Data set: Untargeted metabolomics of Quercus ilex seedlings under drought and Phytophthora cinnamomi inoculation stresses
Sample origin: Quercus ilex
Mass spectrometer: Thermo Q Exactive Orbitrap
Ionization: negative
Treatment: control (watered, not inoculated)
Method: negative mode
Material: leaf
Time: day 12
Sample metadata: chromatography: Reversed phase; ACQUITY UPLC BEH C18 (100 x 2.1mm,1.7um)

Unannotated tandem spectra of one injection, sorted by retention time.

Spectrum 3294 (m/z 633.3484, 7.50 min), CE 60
* [447.2260, 4]
* [407.8535, 1]
* [324.7938, 1]
* [315.1820, 2]
* [258.9048, 1]
* [230.9361, 1]
* [185.1184, 100]
* [116.9287, 3]
* [112.9856, 8]
* [99.9258, 1]
* [78.9590, 4]
* [71.0139, 2]
* [68.9958, 15]
* [59.0139, 99]

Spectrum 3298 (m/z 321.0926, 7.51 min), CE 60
* [253.1062, 4]
* [227.1068, 32]
* [225.1112, 4]
* [189.0904, 2]
* [185.1184, 70]
* [168.0072, 1]
* [124.0168, 7]
* [116.9286, 5]
* [112.9857, 45]
* [108.9907, 3]
* [82.9913, 2]
* [68.9958, 100]
* [59.0139, 74]
* [57.0346, 2]

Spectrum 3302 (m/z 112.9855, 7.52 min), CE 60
* [112.9857, 2]
* [68.9958, 100]

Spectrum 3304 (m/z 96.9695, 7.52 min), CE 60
* [96.9696, 9]
* [78.9591, 100]

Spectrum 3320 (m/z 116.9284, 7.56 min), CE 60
* [116.9286, 100]
* [100.9260, 1]
* [99.9259, 92]

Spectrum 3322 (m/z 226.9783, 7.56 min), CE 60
* [198.2491, 2]
* [180.9224, 5]
* [164.9273, 5]
* [158.9785, 6]
* [136.9322, 16]
* [130.9839, 9]
* [114.9891, 2]
* [112.9857, 29]
* [102.9888, 6]
* [86.9938, 3]
* [78.9591, 40]
* [70.9989, 2]
* [68.9958, 100]
* [62.9643, 3]

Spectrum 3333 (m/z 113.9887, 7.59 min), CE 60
* [113.9890, 5]
* [97.9316, 1]
* [69.9991, 94]
* [68.9958, 100]

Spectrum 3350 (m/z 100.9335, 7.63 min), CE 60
* [100.9337, 100]
* [83.9309, 17]
* [73.0294, 1]
* [59.0138, 1]

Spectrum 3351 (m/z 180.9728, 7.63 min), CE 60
* [112.9857, 48]
* [86.9864, 23]
* [84.9909, 1]
* [78.9591, 3]
* [71.0140, 1]
* [68.9958, 100]
* [59.0139, 2]

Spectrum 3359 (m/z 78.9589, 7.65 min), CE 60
* [78.9591, 100]
* [62.9642, 1]

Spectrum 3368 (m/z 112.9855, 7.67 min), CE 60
* [112.9857, 2]
* [68.9958, 100]

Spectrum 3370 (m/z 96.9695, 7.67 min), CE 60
* [96.9697, 9]
* [78.9591, 100]

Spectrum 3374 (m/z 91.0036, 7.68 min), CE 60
* [58.7859, 100]
* [53.1204, 94]
* [51.8366, 83]

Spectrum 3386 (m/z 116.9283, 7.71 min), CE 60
* [116.9286, 100]
* [100.9259, 1]
* [99.9259, 93]

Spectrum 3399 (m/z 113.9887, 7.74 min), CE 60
* [113.9890, 5]
* [97.9313, 1]
* [69.9991, 97]
* [68.9958, 100]

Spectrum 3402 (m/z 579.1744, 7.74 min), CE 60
* [130.9442, 19]
* [115.9208, 28]
* [112.9854, 1]
* [100.9336, 100]
* [99.9258, 10]
* [83.9310, 2]
* [68.9957, 2]
* [59.0139, 1]

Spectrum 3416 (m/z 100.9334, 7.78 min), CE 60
* [100.9337, 100]
* [83.9309, 18]
* [73.0294, 1]
* [59.0138, 1]

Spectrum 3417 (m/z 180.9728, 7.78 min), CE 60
* [112.9857, 46]
* [86.9864, 22]
* [84.9908, 1]
* [78.9592, 2]
* [68.9958, 100]

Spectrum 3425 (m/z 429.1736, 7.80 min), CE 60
* [112.9857, 43]
* [68.9958, 100]

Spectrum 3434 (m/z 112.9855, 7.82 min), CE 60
* [112.9856, 2]
* [68.9958, 100]

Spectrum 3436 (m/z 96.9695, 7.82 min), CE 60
* [96.9696, 9]
* [78.9591, 100]

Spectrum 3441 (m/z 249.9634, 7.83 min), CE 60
* [155.9772, 22]
* [154.9738, 23]
* [113.9890, 44]
* [112.9856, 43]
* [69.9991, 34]
* [68.9958, 100]
* [61.9886, 1]
* [60.9872, 29]
* [58.9915, 7]

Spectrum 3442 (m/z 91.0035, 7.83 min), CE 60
* [70.9887, 100]
* [55.4146, 86]

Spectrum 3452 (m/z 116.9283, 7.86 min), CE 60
* [116.9286, 100]
* [100.9260, 1]
* [99.9259, 91]

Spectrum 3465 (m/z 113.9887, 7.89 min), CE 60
* [113.9891, 4]
* [97.9315, 2]
* [69.9992, 96]
* [68.9958, 100]

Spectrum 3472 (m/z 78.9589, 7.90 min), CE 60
* [78.9591, 100]
* [62.9641, 1]

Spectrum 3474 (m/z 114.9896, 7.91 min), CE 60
* [114.9900, 2]
* [99.9260, 3]
* [97.9314, 28]
* [69.9992, 4]
* [68.9958, 100]

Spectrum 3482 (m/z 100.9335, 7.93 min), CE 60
* [100.9337, 100]
* [98.9320, 1]
* [83.9309, 17]
* [73.0294, 1]
* [59.0139, 1]

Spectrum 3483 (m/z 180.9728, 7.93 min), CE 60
* [112.9857, 46]
* [86.9864, 25]
* [84.9908, 1]
* [78.9592, 3]
* [71.0139, 1]
* [68.9958, 100]
* [59.0139, 1]

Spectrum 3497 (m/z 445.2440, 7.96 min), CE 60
* [304.7906, 52]
* [293.0821, 59]
* [148.1702, 51]
* [112.9858, 83]
* [110.9513, 50]
* [106.0611, 59]
* [100.9339, 78]
* [85.0297, 51]
* [76.8844, 40]
* [68.9958, 100]
* [59.0137, 56]

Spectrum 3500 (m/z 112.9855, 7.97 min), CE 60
* [112.9856, 2]
* [68.9958, 100]

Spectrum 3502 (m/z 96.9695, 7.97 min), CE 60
* [96.9696, 9]
* [78.9591, 100]

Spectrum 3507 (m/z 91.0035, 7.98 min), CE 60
* [75.4071, 100]

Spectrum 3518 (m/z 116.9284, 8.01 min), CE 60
* [116.9286, 100]
* [100.9260, 1]
* [99.9259, 95]

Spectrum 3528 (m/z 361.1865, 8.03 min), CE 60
* [330.8108, 78]
* [139.9618, 68]
* [110.9759, 100]
* [92.9012, 58]

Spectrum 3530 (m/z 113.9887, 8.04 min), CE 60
* [113.9890, 5]
* [97.9314, 1]
* [69.9991, 93]
* [68.9958, 100]

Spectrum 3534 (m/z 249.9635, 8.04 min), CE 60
* [238.1511, 1]
* [224.1348, 10]
* [204.1087, 2]
* [202.0934, 1]
* [182.1270, 2]
* [155.9773, 23]
* [154.9739, 24]
* [152.9779, 1]
* [113.9890, 36]
* [112.9856, 40]
* [69.9991, 32]
* [68.9958, 100]
* [60.9872, 29]
* [58.9915, 6]

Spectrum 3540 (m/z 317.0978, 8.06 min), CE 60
* [249.1115, 39]
* [248.9084, 6]
* [223.1318, 52]
* [203.1061, 11]
* [201.0903, 8]
* [181.1239, 9]
* [180.9221, 16]
* [154.9739, 15]
* [136.9323, 17]
* [127.0764, 6]
* [112.9857, 100]
* [78.9591, 35]
* [68.9958, 29]
* [60.9871, 6]

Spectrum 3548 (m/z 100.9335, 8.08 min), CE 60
* [100.9337, 100]
* [98.9318, 1]
* [83.9309, 18]
* [73.0296, 1]
* [59.0137, 1]

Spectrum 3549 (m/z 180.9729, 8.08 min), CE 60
* [112.9857, 43]
* [86.9864, 21]
* [84.9910, 1]
* [78.9591, 1]
* [68.9958, 100]
* [59.0138, 1]

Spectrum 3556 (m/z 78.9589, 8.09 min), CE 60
* [78.9591, 100]
* [62.9643, 1]

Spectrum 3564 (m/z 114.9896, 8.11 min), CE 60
* [114.9898, 3]
* [99.9260, 3]
* [97.9313, 28]
* [69.9991, 4]
* [68.9958, 100]

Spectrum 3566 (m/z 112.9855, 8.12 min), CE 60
* [112.9857, 3]
* [68.9958, 100]

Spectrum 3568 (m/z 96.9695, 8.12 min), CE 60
* [96.9697, 9]
* [78.9591, 100]

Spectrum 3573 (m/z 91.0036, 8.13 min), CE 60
* [83.1072, 88]
* [65.8562, 82]
* [64.4905, 75]
* [62.3242, 100]
* [59.9592, 78]
* [50.4984, 79]

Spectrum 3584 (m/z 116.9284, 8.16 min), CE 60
* [116.9286, 100]
* [100.9261, 1]
* [99.9259, 88]

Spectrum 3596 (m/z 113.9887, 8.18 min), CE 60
* [113.9890, 5]
* [97.9313, 1]
* [69.9991, 92]
* [68.9958, 100]

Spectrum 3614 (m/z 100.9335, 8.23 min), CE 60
* [100.9337, 100]
* [83.9309, 18]
* [73.0294, 1]

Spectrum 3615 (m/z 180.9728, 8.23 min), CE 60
* [112.9857, 42]
* [86.9864, 23]
* [78.9591, 2]
* [71.0139, 1]
* [68.9958, 100]

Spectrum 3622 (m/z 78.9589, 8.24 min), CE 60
* [78.9591, 100]
* [62.9642, 1]

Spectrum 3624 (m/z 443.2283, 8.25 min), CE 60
* [379.4330, 44]
* [254.7569, 36]
* [206.2471, 36]
* [124.1684, 33]
* [118.1443, 36]
* [78.9592, 100]
* [76.9659, 32]
* [68.9958, 38]
* [59.0137, 36]

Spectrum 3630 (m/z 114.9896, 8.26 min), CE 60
* [114.9903, 2]
* [99.9260, 2]
* [97.9314, 26]
* [69.9992, 3]
* [68.9958, 100]

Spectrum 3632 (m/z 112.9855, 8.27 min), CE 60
* [112.9857, 2]
* [68.9958, 100]

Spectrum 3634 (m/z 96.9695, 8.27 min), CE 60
* [96.9696, 9]
* [78.9591, 100]

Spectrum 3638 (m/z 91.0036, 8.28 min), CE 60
* [80.0063, 100]
* [78.8435, 98]

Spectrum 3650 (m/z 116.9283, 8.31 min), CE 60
* [116.9286, 100]
* [100.9262, 1]
* [99.9259, 88]

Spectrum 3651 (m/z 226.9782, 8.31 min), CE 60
* [185.9301, 1]
* [180.9218, 10]
* [164.9274, 9]
* [158.9786, 5]
* [136.9324, 19]
* [130.9836, 15]
* [114.9888, 2]
* [112.9857, 34]
* [102.9887, 10]
* [86.9938, 5]
* [78.9591, 54]
* [70.9989, 1]
* [68.9958, 100]
* [62.9641, 2]

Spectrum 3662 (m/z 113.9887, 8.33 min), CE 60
* [113.9889, 5]
* [69.9991, 97]
* [68.9958, 100]

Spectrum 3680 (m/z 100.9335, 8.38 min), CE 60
* [100.9337, 100]
* [83.9309, 16]
* [73.0294, 1]
* [59.0138, 1]

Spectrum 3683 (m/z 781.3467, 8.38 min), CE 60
* [285.0407, 30]
* [284.0324, 5]
* [255.0294, 6]
* [229.0501, 4]
* [227.0346, 5]
* [187.0408, 3]
* [183.0455, 2]
* [145.0295, 14]
* [130.9442, 27]
* [117.0347, 12]
* [115.9208, 28]
* [107.0141, 2]
* [100.9337, 100]
* [99.9258, 7]

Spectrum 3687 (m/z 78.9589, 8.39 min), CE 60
* [78.9591, 100]
* [62.9641, 1]

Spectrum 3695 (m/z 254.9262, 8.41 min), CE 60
* [186.9393, 29]
* [164.8934, 1]
* [137.0005, 1]
* [112.9856, 2]
* [78.9591, 100]

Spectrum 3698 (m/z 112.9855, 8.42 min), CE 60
* [112.9856, 3]
* [68.9958, 100]

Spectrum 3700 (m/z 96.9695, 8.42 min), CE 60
* [96.9696, 9]
* [78.9591, 100]

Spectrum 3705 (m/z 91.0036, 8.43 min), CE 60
* [54.1033, 100]
* [51.7701, 90]

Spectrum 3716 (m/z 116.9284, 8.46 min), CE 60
* [116.9286, 100]
* [100.9261, 1]
* [99.9259, 96]

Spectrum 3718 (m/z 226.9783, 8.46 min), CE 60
* [183.1384, 4]
* [181.1602, 2]
* [180.9224, 10]
* [164.9270, 10]
* [158.9785, 7]
* [136.9323, 17]
* [130.9837, 16]
* [114.9887, 3]
* [112.9857, 31]
* [102.9889, 11]
* [86.9939, 6]
* [78.9591, 55]
* [68.9958, 100]
* [62.9640, 2]

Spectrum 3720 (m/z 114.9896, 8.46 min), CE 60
* [114.9900, 3]
* [99.9259, 4]
* [97.9314, 30]
* [69.9991, 3]
* [68.9958, 100]

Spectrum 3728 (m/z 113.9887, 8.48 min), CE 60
* [113.9890, 4]
* [97.9313, 1]
* [69.9991, 93]
* [68.9958, 100]

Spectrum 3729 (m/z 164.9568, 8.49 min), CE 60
* [96.9697, 51]
* [78.9591, 100]

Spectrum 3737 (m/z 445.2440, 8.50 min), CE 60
* [412.2373, 100]
* [403.4727, 78]
* [395.3144, 90]
* [340.7717, 87]
* [282.0865, 93]
* [249.2424, 85]
* [68.9958, 96]
* [67.0056, 60]

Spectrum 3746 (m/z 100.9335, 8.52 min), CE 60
* [100.9337, 100]
* [83.9309, 18]
* [73.0293, 1]

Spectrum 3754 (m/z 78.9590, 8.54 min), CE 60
* [78.9591, 100]
* [62.9642, 1]

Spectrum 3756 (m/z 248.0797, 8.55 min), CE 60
* [248.0805, 51]
* [223.0769, 5]
* [191.0091, 5]
* [184.0018, 85]
* [176.9941, 10]
* [155.9888, 5]
* [154.9740, 27]
* [112.9857, 63]
* [108.0217, 6]
* [79.9575, 76]
* [78.9590, 9]
* [68.9958, 100]
* [60.9872, 22]
* [58.9914, 6]

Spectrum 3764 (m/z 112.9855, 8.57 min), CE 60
* [112.9857, 2]
* [68.9958, 100]

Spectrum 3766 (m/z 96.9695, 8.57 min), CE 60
* [96.9697, 8]
* [78.9591, 100]

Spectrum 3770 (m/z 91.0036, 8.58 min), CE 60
* [84.7505, 100]
* [74.1370, 89]

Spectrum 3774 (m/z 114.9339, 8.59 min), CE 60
* [114.9342, 34]
* [99.9261, 3]
* [97.9314, 29]
* [69.9991, 3]
* [68.9958, 100]

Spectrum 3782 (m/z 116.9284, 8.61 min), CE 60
* [116.9286, 100]
* [100.9262, 1]
* [99.9259, 89]

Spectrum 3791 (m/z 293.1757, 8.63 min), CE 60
* [293.1765, 3]
* [236.1057, 52]
* [221.1548, 100]
* [220.1471, 68]
* [205.1236, 33]
* [204.1156, 3]
* [193.1596, 3]
* [192.1162, 10]
* [177.0925, 16]
* [164.0847, 3]
* [148.0531, 34]
* [112.9857, 16]
* [71.0139, 6]
* [68.9958, 36]

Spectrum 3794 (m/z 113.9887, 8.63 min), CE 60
* [113.9890, 5]
* [97.9315, 2]
* [69.9991, 97]
* [68.9958, 100]

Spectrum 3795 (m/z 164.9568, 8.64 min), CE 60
* [136.9322, 1]
* [96.9697, 51]
* [78.9591, 100]

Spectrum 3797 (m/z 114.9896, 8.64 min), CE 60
* [114.9897, 3]
* [99.9258, 4]
* [97.9314, 31]
* [69.9993, 3]
* [68.9958, 100]

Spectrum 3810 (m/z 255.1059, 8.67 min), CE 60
* [255.1068, 30]
* [198.0357, 9]
* [197.0281, 47]
* [186.9392, 28]
* [184.0022, 3]
* [183.0125, 2]
* [142.8404, 1]
* [133.0661, 5]
* [112.9862, 2]
* [79.9575, 10]
* [78.9591, 100]
* [75.1032, 1]
* [73.0829, 1]
* [71.9251, 1]

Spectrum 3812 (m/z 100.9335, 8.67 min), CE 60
* [100.9337, 100]
* [83.9309, 20]

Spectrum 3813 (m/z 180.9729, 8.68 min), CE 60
* [112.9857, 45]
* [86.9864, 24]
* [78.9592, 3]
* [68.9958, 100]

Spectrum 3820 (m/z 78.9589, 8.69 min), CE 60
* [78.9591, 100]
* [62.9641, 1]

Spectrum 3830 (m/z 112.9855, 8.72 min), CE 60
* [112.9856, 2]
* [68.9958, 100]

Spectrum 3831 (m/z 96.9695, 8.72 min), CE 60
* [96.9696, 9]
* [78.9591, 100]

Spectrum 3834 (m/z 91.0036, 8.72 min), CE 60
* [81.9433, 100]
* [79.5609, 82]
* [78.9595, 73]
* [74.8336, 74]
* [67.6973, 80]
* [64.4003, 74]
* [57.3883, 72]

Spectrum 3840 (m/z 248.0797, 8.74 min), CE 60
* [248.0801, 68]
* [223.0763, 7]
* [184.0018, 99]
* [176.9944, 10]
* [171.9837, 6]
* [155.9886, 10]
* [154.9738, 37]
* [112.9857, 70]
* [108.0216, 5]
* [79.9574, 87]
* [78.9591, 8]
* [68.9958, 100]
* [60.9872, 15]
* [58.9914, 7]
